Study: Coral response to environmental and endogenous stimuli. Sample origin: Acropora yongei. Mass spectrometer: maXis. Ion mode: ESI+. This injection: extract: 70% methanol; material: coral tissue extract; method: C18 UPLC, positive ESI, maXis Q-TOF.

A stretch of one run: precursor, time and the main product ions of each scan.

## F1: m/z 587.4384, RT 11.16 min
{"mz_values": [109.1001, 158.9648, 226.9484, 243.2137, 243.9424, 261.1783, 265.9613, 310.2995, 336.9254, 363.2144, 372.2822, 467.2014, 518.4108, 527.3942, 541.4586, 556.4447, 584.4923, 585.4825], "intensity_values": [32.1, 61.0, 64.8, 30.8, 29.6, 34.0, 42.2, 35.2, 28.9, 28.9, 39.6, 41.5, 29.6, 30.8, 30.2, 31.5, 32.1, 100.0]}

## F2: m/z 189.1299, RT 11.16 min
{"mz_values": [106.8995, 119.0736, 120.0812, 130.0773, 134.0958, 135.1002, 144.0788, 147.0827, 148.1088, 149.1186, 160.0937, 161.1019, 173.1006, 174.1233, 175.1174, 187.1201], "intensity_values": [15.7, 19.8, 5.0, 10.1, 100.0, 19.8, 12.4, 14.8, 12.7, 26.9, 18.6, 12.1, 13.6, 13.6, 16.0, 13.6]}

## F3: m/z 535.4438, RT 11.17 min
{"mz_values": [109.1062, 129.9884, 140.1145, 158.9597, 172.1017, 197.9733, 226.9476, 232.1684, 235.0825, 252.2627, 264.2659, 265.9548, 295.2324, 296.2360, 311.2184, 402.9875, 533.3672, 533.4453], "intensity_values": [28.3, 57.1, 21.0, 45.1, 23.6, 37.4, 100.0, 24.0, 21.5, 21.5, 39.5, 63.5, 33.5, 21.9, 21.5, 21.9, 24.0, 67.4]}

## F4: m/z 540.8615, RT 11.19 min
{"mz_values": [130.9912, 197.1159, 197.9750, 200.9515, 202.9336, 217.2010, 226.9479, 264.2669, 265.9633, 270.9821, 295.2195, 296.2166, 336.1522, 336.9242, 446.9829, 502.4793, 520.5079, 521.5186], "intensity_values": [16.9, 18.5, 18.2, 100.0, 20.4, 21.6, 49.2, 48.0, 43.3, 23.8, 19.8, 26.6, 17.2, 34.5, 17.6, 24.5, 19.4, 44.2]}

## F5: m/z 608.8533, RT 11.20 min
{"mz_values": [132.9811, 158.9637, 174.9418, 197.9714, 200.9515, 221.9798, 226.9487, 239.9606, 265.9580, 268.9687, 270.9780, 336.9249, 362.9384, 405.9116, 430.9257, 433.3640, 588.5340, 606.4633], "intensity_values": [9.6, 15.4, 11.7, 10.0, 100.0, 10.0, 38.8, 10.7, 16.3, 11.0, 15.7, 24.6, 9.3, 9.4, 10.3, 9.4, 9.6, 15.6]}

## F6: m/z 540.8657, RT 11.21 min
{"mz_values": [129.9858, 130.9897, 134.9991, 135.0777, 137.1348, 158.9630, 168.9968, 175.9594, 200.9499, 226.9496, 227.9557, 242.9386, 249.1539, 256.2626, 264.2683, 265.9615, 267.2026, 391.9518], "intensity_values": [12.9, 11.7, 11.7, 15.6, 13.2, 23.9, 15.1, 12.7, 100.0, 43.7, 13.4, 14.9, 13.7, 14.4, 24.6, 21.2, 13.4, 13.4]}

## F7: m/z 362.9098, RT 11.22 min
{"mz_values": [90.9741, 158.9632, 159.9704, 226.9493, 227.8513, 227.9543, 230.0632, 231.0677, 232.0582, 240.0507, 242.0592, 246.2199, 324.1285], "intensity_values": [18.5, 100.0, 29.3, 44.4, 11.2, 10.2, 35.6, 23.4, 27.8, 39.0, 18.5, 19.0, 21.5]}

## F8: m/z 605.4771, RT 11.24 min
{"mz_values": [129.9881, 150.0700, 158.9647, 200.9534, 207.1355, 226.9510, 235.1382, 265.9632, 275.1342, 389.3334, 459.3788, 474.3992, 515.4466, 528.4501, 585.4667, 587.5061, 602.4691, 603.5033], "intensity_values": [29.9, 21.4, 38.1, 63.8, 28.3, 49.7, 23.6, 100.0, 23.0, 20.4, 29.6, 21.4, 21.7, 26.4, 27.1, 27.1, 26.7, 48.4]}

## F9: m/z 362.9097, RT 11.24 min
{"mz_values": [90.9765, 150.1301, 158.9641, 207.1036, 211.0720, 215.0313, 226.9502, 230.0564, 230.0819, 230.1453, 233.0559, 240.0592, 304.1857, 327.3133, 360.1313], "intensity_values": [31.7, 18.5, 100.0, 14.6, 16.7, 12.5, 68.3, 19.5, 17.1, 7.0, 11.1, 18.5, 17.8, 16.7, 10.5]}

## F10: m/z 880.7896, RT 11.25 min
{"mz_values": [174.9417, 217.1054, 226.9540, 294.9416, 362.9231, 375.9021, 447.1241, 537.9009, 540.8853, 566.8895, 605.4995, 608.8709, 609.4678, 609.8558, 644.9163, 809.8213, 809.8723, 812.8370], "intensity_values": [15.0, 15.2, 100.0, 13.9, 44.4, 14.4, 16.0, 17.7, 16.6, 19.5, 14.2, 32.9, 16.6, 21.9, 14.7, 13.6, 15.2, 16.6]}

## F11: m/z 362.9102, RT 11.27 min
{"mz_values": [90.9785, 158.9652, 160.9725, 209.0060, 226.0596, 226.9503, 230.0666, 232.0567, 240.0551, 242.0481, 344.2354, 361.1956], "intensity_values": [33.9, 100.0, 31.6, 29.8, 23.4, 97.1, 25.7, 82.4, 31.0, 37.4, 35.7, 22.2]}

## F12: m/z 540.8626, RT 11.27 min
{"mz_values": [119.0953, 129.9842, 135.0054, 159.9691, 198.9954, 200.9517, 200.9993, 203.1777, 226.9492, 252.8860, 264.2718, 265.9601, 311.3065, 315.1492, 344.8670, 370.2077, 404.2034, 537.6171], "intensity_values": [15.9, 20.3, 16.9, 18.1, 30.9, 100.0, 15.6, 17.5, 19.7, 14.7, 15.6, 13.1, 21.3, 18.1, 22.5, 14.1, 15.6, 19.4]}

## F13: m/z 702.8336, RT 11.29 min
{"mz_values": [90.9767, 140.9703, 150.1313, 158.9628, 218.9192, 226.9486, 226.9906, 227.9512, 263.1230, 265.9507, 294.9376, 295.9406, 362.9211, 363.9262, 430.9096, 432.3341, 627.5015, 634.8613], "intensity_values": [2.6, 2.3, 2.3, 10.2, 2.7, 100.0, 2.5, 4.9, 2.3, 2.7, 8.5, 2.5, 28.7, 3.2, 12.5, 2.4, 2.8, 5.2]}

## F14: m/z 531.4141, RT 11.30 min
{"mz_values": [122.9808, 129.9880, 137.1101, 158.9611, 159.9656, 200.9529, 205.1243, 226.9477, 227.9473, 234.1090, 261.2346, 311.1255, 352.8979, 387.3123, 398.2692, 482.3802, 500.7928, 529.4088], "intensity_values": [13.4, 14.4, 11.8, 42.2, 11.8, 12.3, 18.5, 100.0, 12.1, 11.8, 14.6, 13.9, 11.6, 12.1, 13.9, 13.9, 12.6, 11.8]}

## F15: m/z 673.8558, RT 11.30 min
{"mz_values": [129.9865, 158.9613, 195.0971, 200.9490, 226.9485, 263.9791, 265.9581, 266.9575, 315.2674, 336.9207, 380.9117, 433.3776, 447.3889, 462.8855, 544.3442, 605.4932, 606.5074, 642.4255], "intensity_values": [24.9, 19.5, 19.2, 55.3, 100.0, 17.7, 54.3, 22.8, 20.4, 54.3, 18.0, 18.3, 23.7, 17.7, 23.7, 19.5, 40.2, 18.0]}

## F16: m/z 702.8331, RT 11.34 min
{"mz_values": [129.9913, 150.1430, 158.9743, 226.9665, 227.0174, 227.9688, 228.9658, 242.9487, 294.9594, 362.9520, 363.9540, 430.9421, 498.9388, 588.4625, 625.4928, 632.4608, 633.5997, 670.4844], "intensity_values": [2.4, 4.6, 12.5, 100.0, 2.7, 7.8, 2.2, 2.2, 10.3, 28.2, 3.2, 10.0, 3.3, 2.4, 2.3, 2.4, 2.2, 2.6]}

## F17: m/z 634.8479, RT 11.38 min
{"mz_values": [151.1337, 158.9906, 160.9969, 219.1805, 226.9910, 227.9940, 230.0013, 240.0023, 249.1940, 294.9867, 311.0811, 362.9887, 430.9955, 435.4114, 488.4727, 501.4599, 570.6053, 632.6060], "intensity_values": [2.0, 16.3, 4.0, 1.9, 100.0, 5.8, 1.8, 2.4, 1.8, 7.0, 2.0, 10.1, 1.8, 1.9, 2.6, 2.3, 1.9, 3.2]}

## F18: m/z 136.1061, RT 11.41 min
{"mz_values": [91.0726, 93.0863, 94.0794, 95.0991, 103.0758, 104.0683, 105.0758, 106.0833, 107.0844, 118.0886, 119.0953, 120.0190, 120.1007, 121.1092, 122.1112, 124.0712, 128.8676, 134.1189], "intensity_values": [6.8, 5.8, 8.1, 6.1, 6.2, 5.5, 19.0, 30.1, 6.3, 5.1, 6.3, 6.1, 65.3, 100.0, 20.2, 5.2, 3.3, 23.5]}

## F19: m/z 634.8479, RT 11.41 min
{"mz_values": [130.0157, 158.9900, 189.0741, 226.9890, 227.9925, 228.9952, 294.9861, 296.0646, 362.9885, 430.9799, 432.0139, 447.4476, 476.4693, 498.9835, 520.5052, 569.4423, 601.5621, 617.5963], "intensity_values": [2.5, 21.6, 2.6, 100.0, 5.0, 3.8, 9.4, 2.8, 14.1, 3.8, 3.0, 4.1, 2.5, 3.1, 2.5, 2.6, 3.0, 2.5]}

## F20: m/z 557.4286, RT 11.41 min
{"mz_values": [90.9928, 111.0903, 158.9901, 200.9867, 201.0113, 216.9597, 217.1507, 226.9878, 234.9737, 333.2608, 354.9453, 405.3862, 463.4562, 489.4663, 527.4850, 541.5425, 555.4376, 555.4798], "intensity_values": [38.9, 46.0, 100.0, 60.3, 43.7, 41.3, 64.3, 79.4, 50.0, 42.1, 40.5, 36.5, 41.3, 41.3, 44.4, 41.3, 53.2, 61.1]}

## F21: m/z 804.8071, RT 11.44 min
{"mz_values": [226.9747, 227.9879, 249.1823, 261.1481, 294.9622, 362.9609, 394.9170, 404.9549, 430.9577, 431.9606, 498.9588, 566.9545, 600.5759, 668.8954, 702.9312, 761.6399, 771.9237, 801.5878], "intensity_values": [100.0, 19.4, 13.3, 14.2, 20.8, 20.6, 16.6, 12.1, 46.0, 22.5, 21.1, 20.8, 14.7, 12.1, 14.0, 12.6, 22.5, 23.5]}

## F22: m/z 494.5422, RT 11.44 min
{"mz_values": [90.9830, 125.0759, 135.0544, 158.9774, 163.1610, 226.9700, 283.1451, 354.8395, 433.2978, 449.1331, 457.9833, 461.3629, 490.2998, 492.3335], "intensity_values": [63.5, 41.7, 44.8, 100.0, 52.1, 37.5, 45.8, 45.8, 17.7, 38.5, 36.5, 17.7, 35.4, 36.5]}

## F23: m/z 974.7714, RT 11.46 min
{"mz_values": [158.9684, 226.9621, 246.1124, 294.9514, 362.9449, 430.9263, 431.9399, 498.9213, 499.9134, 500.9372, 566.9065, 567.9090, 634.8987, 695.3853, 702.8947, 703.9095, 790.7477, 906.8929], "intensity_values": [21.5, 68.3, 11.8, 17.9, 41.4, 100.0, 13.9, 33.7, 16.7, 12.6, 69.5, 17.9, 30.1, 13.7, 35.4, 13.9, 11.8, 18.5]}

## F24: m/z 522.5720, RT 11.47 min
{"mz_values": [90.9808, 113.0984, 141.1304, 150.1334, 151.0908, 158.9655, 187.0678, 200.9592, 201.1033, 216.9168, 219.1385, 226.9613, 263.2094, 270.3248, 366.2622, 474.1070, 506.5735, 520.6042], "intensity_values": [53.5, 57.0, 54.6, 61.6, 69.8, 100.0, 53.5, 69.8, 67.4, 59.3, 62.8, 69.8, 63.9, 53.5, 62.8, 54.6, 60.4, 60.4]}

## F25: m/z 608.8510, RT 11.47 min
{"mz_values": [158.9701, 183.0474, 200.9584, 226.9620, 227.9575, 265.9729, 266.1461, 266.9730, 268.7238, 336.9358, 383.2167, 403.0761, 409.2248, 449.3820, 473.4095, 520.4412, 605.5353, 606.5370], "intensity_values": [17.6, 7.2, 100.0, 26.3, 9.0, 24.7, 7.1, 11.9, 7.1, 20.5, 8.2, 6.8, 7.3, 8.0, 6.9, 7.1, 13.3, 15.5]}

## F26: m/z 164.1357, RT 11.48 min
{"mz_values": [94.0750, 104.0551, 106.0651, 106.9022, 107.0710, 120.0802, 121.0856, 122.0960, 133.1511, 134.0966, 135.1052, 136.0790, 136.1059, 146.0942, 148.1100, 149.1193, 150.0892, 160.1111], "intensity_values": [7.7, 6.6, 12.9, 6.9, 8.3, 33.8, 7.7, 16.4, 6.7, 78.0, 100.0, 8.7, 7.8, 7.7, 50.0, 18.6, 7.6, 6.9]}

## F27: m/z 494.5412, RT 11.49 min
{"mz_values": [90.9777, 158.9616, 163.1091, 184.8875, 226.9485, 288.9531, 305.1276, 319.2307, 357.1507, 366.8974, 436.3002, 459.3354, 492.2709, 492.3107, 492.6773], "intensity_values": [47.5, 97.1, 34.7, 36.2, 100.0, 38.3, 19.1, 11.3, 24.8, 23.4, 41.8, 32.6, 26.2, 31.9, 13.5]}

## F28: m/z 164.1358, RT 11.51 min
{"mz_values": [95.0714, 103.0584, 107.0853, 108.0780, 116.0616, 119.0718, 120.0795, 121.0846, 122.0897, 130.0641, 134.0966, 135.1032, 136.1046, 146.0952, 147.1025, 148.1127, 149.1193, 150.1254], "intensity_values": [7.4, 8.2, 7.6, 8.1, 7.2, 11.3, 28.1, 15.9, 6.9, 6.4, 86.5, 100.0, 31.9, 8.2, 5.9, 19.4, 28.1, 5.7]}

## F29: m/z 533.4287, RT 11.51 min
{"mz_values": [158.9630, 160.9579, 163.1417, 177.1623, 179.0614, 207.1321, 226.9513, 227.9607, 230.9277, 237.1784, 264.7647, 275.2051, 294.2266, 362.9274, 403.2809, 443.3443, 445.3614, 446.3703], "intensity_values": [100.0, 18.4, 25.0, 20.8, 21.5, 21.9, 93.8, 18.8, 23.6, 18.8, 20.1, 21.2, 26.0, 22.6, 18.4, 18.8, 80.6, 21.9]}

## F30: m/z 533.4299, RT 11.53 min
{"mz_values": [133.1022, 149.0927, 151.1105, 158.9618, 226.9475, 227.9458, 230.9271, 260.0828, 293.2025, 294.9384, 361.3099, 417.3362, 431.3476, 444.3620, 445.3678, 446.3679, 448.3732, 515.4351], "intensity_values": [17.2, 18.9, 34.3, 78.1, 100.0, 20.1, 18.3, 17.5, 21.9, 17.7, 23.4, 34.6, 52.7, 17.5, 39.1, 39.4, 19.8, 18.3]}

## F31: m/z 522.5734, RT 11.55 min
{"mz_values": [107.0850, 119.0868, 158.9603, 200.9489, 223.1698, 226.9464, 236.1004, 242.2839, 252.8738, 270.3133, 273.0469, 298.9094, 420.7468, 490.2618, 490.2971, 506.6614, 520.5767, 520.6209], "intensity_values": [68.5, 53.2, 51.1, 56.5, 75.0, 51.1, 54.3, 63.1, 100.0, 66.3, 48.9, 72.8, 54.3, 62.0, 58.7, 79.4, 70.6, 64.2]}

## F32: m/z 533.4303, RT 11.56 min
{"mz_values": [107.0479, 158.9617, 194.1214, 200.9440, 226.9504, 235.1747, 275.2018, 292.2359, 294.9400, 359.2736, 431.3521, 445.3639, 445.4581, 446.3652, 447.3747, 448.3645, 515.4531, 531.3376], "intensity_values": [9.7, 10.6, 11.8, 10.2, 92.6, 12.9, 10.2, 11.6, 9.9, 14.3, 60.7, 100.0, 10.2, 31.2, 15.1, 9.9, 12.1, 11.3]}

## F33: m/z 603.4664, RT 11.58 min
{"mz_values": [158.9605, 226.9499, 265.9596, 303.2239, 375.3065, 389.3292, 403.3518, 445.3625, 459.3733, 473.3942, 487.3699, 501.3875, 502.3895, 503.3936, 515.4032, 516.4306, 533.4455, 573.4481], "intensity_values": [40.6, 96.9, 69.5, 37.2, 28.6, 26.3, 28.3, 100.0, 26.1, 30.0, 34.2, 27.7, 25.2, 29.1, 33.1, 29.7, 42.3, 32.8]}

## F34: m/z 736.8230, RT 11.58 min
{"mz_values": [158.9624, 226.9490, 240.9649, 326.8820, 334.1986, 362.9262, 430.9133, 431.9259, 498.8876, 515.3959, 533.5211, 555.4278, 563.4930, 566.8869, 603.4868, 604.4891, 691.4091, 702.8693], "intensity_values": [30.2, 100.0, 15.9, 16.5, 18.3, 31.9, 31.9, 21.2, 29.0, 19.4, 20.3, 22.9, 19.1, 31.0, 48.1, 29.0, 22.6, 25.5]}

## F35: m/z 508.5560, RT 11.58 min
{"mz_values": [140.9518, 151.1430, 158.9578, 177.1295, 200.9564, 209.0715, 226.9515, 242.2802, 253.7754, 258.1981, 260.8881, 315.9119, 327.2173, 333.1989, 371.1569, 378.9112, 441.2781, 506.3321], "intensity_values": [61.8, 43.3, 44.3, 70.1, 53.6, 54.6, 52.6, 52.6, 63.9, 42.3, 41.2, 49.5, 50.5, 44.3, 63.9, 42.3, 40.2, 100.0]}

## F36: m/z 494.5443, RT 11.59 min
{"mz_values": [136.1242, 158.9589, 200.9507, 216.9250, 226.9441, 241.1286, 263.8894, 322.2539, 327.7360, 357.1393, 442.8095, 448.1947, 457.3203, 464.2452, 489.0001, 492.3107, 492.5448], "intensity_values": [53.0, 100.0, 57.6, 37.9, 89.4, 62.1, 81.8, 57.6, 51.5, 75.8, 87.9, 47.0, 59.1, 81.8, 24.2, 81.8, 62.1]}

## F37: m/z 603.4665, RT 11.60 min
{"mz_values": [158.9617, 177.0863, 207.1356, 208.1405, 226.9475, 261.1816, 265.9575, 306.2454, 319.2512, 445.3609, 446.3661, 487.3712, 501.3881, 502.3792, 515.4299, 529.4183, 530.4289, 601.4677], "intensity_values": [38.8, 27.4, 25.4, 21.5, 78.5, 25.7, 35.1, 33.8, 23.5, 100.0, 21.7, 38.0, 89.4, 21.7, 27.4, 36.1, 25.2, 24.2]}

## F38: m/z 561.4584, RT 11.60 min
{"mz_values": [109.0972, 119.0857, 129.0569, 129.9901, 158.9623, 199.1427, 208.9440, 226.9475, 262.2388, 321.2386, 362.9160, 415.2744, 447.3799, 462.3712, 491.4363, 558.4462, 559.3689, 559.4623], "intensity_values": [16.4, 23.0, 15.0, 19.5, 23.7, 14.6, 13.9, 18.8, 13.9, 17.1, 24.4, 19.5, 17.4, 15.0, 18.8, 24.0, 18.8, 100.0]}

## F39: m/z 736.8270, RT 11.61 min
{"mz_values": [90.9746, 150.1238, 158.9631, 204.1106, 226.9500, 227.9680, 253.1184, 294.9335, 303.2214, 362.9187, 390.3334, 430.9058, 498.8914, 535.4511, 601.4689, 603.4942, 604.5379, 634.8555], "intensity_values": [11.2, 11.6, 59.5, 13.7, 100.0, 13.9, 11.4, 11.0, 13.5, 25.3, 11.0, 16.8, 12.2, 15.8, 19.3, 11.4, 12.7, 13.1]}

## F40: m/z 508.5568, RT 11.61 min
{"mz_values": [129.9901, 135.0044, 141.0882, 158.9634, 221.1448, 226.9475, 237.9796, 239.9516, 298.9257, 306.2509, 340.1024, 370.1897, 374.2866, 377.8024, 450.2005, 504.9336, 505.2199, 506.6075], "intensity_values": [75.7, 83.3, 92.4, 66.7, 90.9, 57.6, 65.1, 63.6, 75.7, 71.2, 66.7, 100.0, 77.2, 69.7, 59.1, 57.6, 56.0, 54.5]}

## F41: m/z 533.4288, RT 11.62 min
{"mz_values": [149.0931, 151.0720, 163.1060, 179.1394, 207.1353, 226.9485, 250.1824, 275.2008, 289.1716, 320.2638, 362.9256, 431.3454, 434.3784, 445.3621, 446.3662, 487.4088, 515.4345, 516.4475], "intensity_values": [26.7, 12.2, 14.5, 14.8, 17.2, 69.7, 15.8, 12.9, 16.0, 17.6, 15.8, 24.4, 11.9, 100.0, 47.9, 15.0, 22.7, 13.3]}

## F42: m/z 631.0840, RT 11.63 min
{"mz_values": [158.9603, 208.1347, 216.9223, 218.9172, 226.9502, 227.9843, 247.0864, 294.9384, 336.9377, 352.8965, 362.9245, 376.3282, 430.9260, 501.3978, 515.4429, 561.4761, 562.4777, 612.5190], "intensity_values": [24.5, 6.2, 5.6, 4.9, 100.0, 5.4, 4.8, 12.1, 5.7, 5.0, 7.3, 5.3, 5.0, 5.4, 5.1, 14.1, 6.6, 5.0]}

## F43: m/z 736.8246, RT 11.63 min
{"mz_values": [158.9607, 226.9500, 227.9531, 294.9393, 362.9266, 366.9212, 430.9052, 432.3732, 450.3381, 498.9020, 530.9689, 533.4534, 534.4046, 566.8927, 603.4913, 669.5079, 702.8615, 703.8678], "intensity_values": [58.5, 100.0, 29.1, 26.1, 43.1, 17.1, 74.3, 17.7, 17.1, 35.1, 18.4, 16.7, 18.7, 35.8, 26.4, 18.1, 22.7, 17.7]}

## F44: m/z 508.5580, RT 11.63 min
{"mz_values": [109.0978, 128.9650, 155.1080, 158.9609, 159.1091, 163.1104, 231.2079, 237.9870, 242.9402, 271.3123, 277.1389, 305.2504, 319.1855, 414.3485, 445.2969, 446.9153, 454.8514, 505.4016], "intensity_values": [56.7, 54.0, 77.0, 64.9, 82.4, 87.8, 21.6, 71.6, 37.8, 100.0, 85.1, 59.5, 52.7, 52.7, 43.2, 52.7, 62.2, 44.6]}

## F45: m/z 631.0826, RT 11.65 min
{"mz_values": [90.9699, 158.9620, 159.9672, 200.9549, 207.0949, 226.9021, 226.9515, 227.9525, 263.2353, 294.9373, 298.2446, 561.4874, 562.4997, 563.5030, 627.4627, 628.4530, 629.5023, 629.5455], "intensity_values": [7.0, 32.2, 6.3, 9.4, 6.1, 6.4, 100.0, 6.6, 6.4, 10.7, 6.4, 23.4, 9.4, 14.2, 6.3, 6.3, 16.4, 8.3]}

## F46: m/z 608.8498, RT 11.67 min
{"mz_values": [129.9894, 158.9633, 166.0962, 199.9857, 200.9530, 226.9513, 243.9323, 243.9540, 265.9576, 270.9746, 310.8972, 336.9207, 363.9295, 504.4148, 518.4269, 590.4813, 605.5088, 606.5101], "intensity_values": [35.6, 59.6, 20.2, 19.2, 100.0, 87.2, 18.9, 18.3, 43.6, 25.3, 16.7, 38.5, 18.9, 17.3, 20.5, 18.3, 54.5, 59.0]}

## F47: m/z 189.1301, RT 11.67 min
{"mz_values": [100.9621, 103.9555, 104.0611, 107.0668, 118.0556, 121.0870, 134.0956, 135.0962, 136.1053, 145.0845, 147.1051, 148.1109, 149.1199, 150.1256, 159.0926, 160.1209, 172.1157, 173.0910], "intensity_values": [8.5, 8.2, 16.1, 11.2, 12.3, 10.8, 100.0, 9.3, 14.4, 10.6, 8.5, 27.3, 50.3, 10.4, 12.7, 11.6, 10.8, 11.0]}

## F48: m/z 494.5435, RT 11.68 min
{"mz_values": [173.1145, 216.9179, 218.9156, 226.9498, 230.0577, 238.8797, 243.9385, 249.1822, 258.2033, 287.1962, 299.0049, 358.1702, 405.1701, 408.8962, 425.1602, 445.3628, 490.4572, 492.4337], "intensity_values": [54.1, 47.6, 82.0, 90.2, 72.2, 49.2, 59.1, 93.5, 62.3, 95.2, 62.3, 100.0, 75.4, 68.9, 68.9, 65.6, 83.6, 44.3]}

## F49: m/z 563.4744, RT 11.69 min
{"mz_values": [158.9628, 159.1749, 216.9186, 226.9499, 226.9847, 234.0710, 265.9636, 282.2806, 294.9449, 362.9201, 388.9970, 405.3259, 406.3312, 419.3678, 433.3598, 521.3836, 560.4659, 561.4846], "intensity_values": [30.4, 4.3, 4.6, 100.0, 4.6, 4.3, 4.7, 3.9, 7.0, 8.3, 4.2, 6.3, 4.3, 5.3, 4.0, 4.3, 6.6, 30.7]}

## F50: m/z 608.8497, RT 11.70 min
{"mz_values": [106.9490, 132.9829, 158.9609, 200.9512, 226.9512, 249.1561, 265.9605, 273.1157, 326.3336, 333.2401, 334.2800, 336.9257, 362.9455, 377.2990, 407.3588, 475.3718, 505.3851, 606.5049], "intensity_values": [14.4, 19.4, 23.5, 100.0, 56.5, 14.1, 20.0, 19.1, 16.5, 15.6, 15.6, 27.1, 25.3, 15.6, 17.1, 16.2, 15.6, 30.6]}

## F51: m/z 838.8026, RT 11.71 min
{"mz_values": [158.9646, 226.9501, 227.9481, 294.9368, 343.2318, 362.9243, 363.9272, 420.8850, 430.9125, 431.9177, 497.3680, 498.8994, 499.8946, 533.4124, 566.8798, 634.8683, 660.5024, 770.8414], "intensity_values": [15.0, 100.0, 11.5, 37.4, 7.9, 93.9, 7.3, 6.1, 99.3, 12.1, 6.5, 56.2, 11.8, 6.0, 35.7, 11.9, 6.1, 8.7]}

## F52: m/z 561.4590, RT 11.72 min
{"mz_values": [110.0313, 123.1207, 129.9843, 158.9609, 216.9219, 226.9465, 336.9193, 346.2915, 358.1385, 387.2950, 405.3340, 413.8552, 427.3072, 445.3818, 519.2496, 557.0600, 559.3829, 559.4592], "intensity_values": [39.7, 50.3, 31.9, 68.1, 73.7, 50.3, 48.2, 41.1, 29.1, 28.3, 40.4, 28.3, 29.1, 27.6, 29.8, 31.2, 53.2, 100.0]}

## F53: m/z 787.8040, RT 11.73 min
{"mz_values": [226.9511, 242.9296, 249.1811, 316.9466, 336.9339, 362.9275, 362.9832, 363.9355, 377.0590, 378.8968, 379.9192, 393.3027, 401.9305, 430.9076, 498.8988, 523.6091, 524.6073, 599.4252], "intensity_values": [100.0, 20.4, 18.8, 18.2, 19.2, 33.7, 23.1, 19.8, 18.8, 57.1, 17.6, 18.2, 17.6, 32.2, 29.5, 21.9, 21.0, 22.2]}

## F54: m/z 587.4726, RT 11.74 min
{"mz_values": [125.1025, 158.9670, 167.0691, 200.9531, 226.9536, 265.9644, 270.9764, 333.9540, 374.2685, 433.3623, 447.3989, 517.4623, 519.2262, 519.5029, 543.4807, 566.0484, 570.4985, 585.4964], "intensity_values": [23.6, 28.6, 23.2, 20.9, 100.0, 41.4, 22.7, 20.9, 22.7, 26.4, 22.7, 25.5, 26.8, 25.5, 36.4, 24.1, 21.8, 28.6]}

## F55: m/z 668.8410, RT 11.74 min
{"mz_values": [158.9626, 201.0844, 226.9540, 227.9605, 228.9637, 311.9298, 362.9298, 363.9375, 430.9199, 464.8932, 465.2237, 498.9089, 533.4623, 566.8948, 603.5009, 604.5070, 629.8358, 665.4529], "intensity_values": [13.1, 13.1, 100.0, 12.1, 16.5, 12.5, 32.2, 12.5, 40.1, 12.5, 12.7, 15.7, 12.9, 15.2, 29.0, 12.7, 12.7, 12.5]}

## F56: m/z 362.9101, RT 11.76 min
{"mz_values": [90.9795, 149.1045, 149.1288, 158.9709, 160.0948, 226.9583, 229.0934, 230.0673, 232.0665, 240.0609, 241.0725, 242.0530, 260.1621, 319.2009, 320.2222, 359.2518], "intensity_values": [36.0, 14.6, 17.4, 100.0, 4.9, 42.8, 12.6, 12.9, 22.0, 17.1, 10.3, 12.3, 15.1, 11.4, 8.0, 4.9]}

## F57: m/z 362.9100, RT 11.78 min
{"mz_values": [90.9803, 154.1277, 158.9745, 176.9845, 184.1272, 201.1528, 219.1492, 226.9660, 230.0794, 232.0696, 233.0818, 233.1304, 240.0752, 242.0695, 274.1634, 277.1704, 361.2495], "intensity_values": [18.6, 12.7, 100.0, 10.7, 17.3, 9.4, 16.3, 82.8, 22.5, 16.0, 11.1, 11.1, 33.9, 17.9, 19.9, 13.4, 16.6]}

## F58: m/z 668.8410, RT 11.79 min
{"mz_values": [107.8770, 158.9727, 226.9659, 283.2730, 294.9539, 362.9517, 419.3830, 430.9433, 462.9106, 498.9379, 533.4821, 566.9394, 603.5411, 603.6148, 610.9077, 625.5272, 635.9327, 667.1389], "intensity_values": [16.2, 24.5, 100.0, 14.3, 17.4, 45.5, 13.6, 58.8, 12.9, 20.9, 17.6, 13.6, 32.4, 12.9, 14.1, 27.9, 16.4, 19.3]}

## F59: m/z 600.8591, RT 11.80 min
{"mz_values": [90.9841, 158.9699, 191.1210, 200.9680, 206.1429, 216.9304, 226.9665, 243.9590, 261.9288, 263.2091, 291.2547, 361.2004, 362.9537, 430.9449, 498.9397, 501.4147, 566.9268, 585.5463], "intensity_values": [16.2, 19.9, 18.2, 21.0, 16.8, 17.9, 100.0, 18.5, 16.8, 16.2, 17.6, 19.0, 27.0, 70.2, 31.5, 17.3, 31.8, 31.0]}

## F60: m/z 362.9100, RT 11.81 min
{"mz_values": [90.9844, 103.0306, 150.8415, 158.9798, 159.9861, 160.0037, 160.9845, 193.0118, 226.9773, 230.0963, 232.0810, 240.0783, 241.0745, 242.0799, 284.3318, 325.3942, 359.9527], "intensity_values": [18.8, 22.0, 6.3, 100.0, 20.4, 23.1, 23.5, 19.2, 54.1, 29.8, 23.5, 18.0, 12.9, 10.6, 22.0, 11.4, 12.2]}
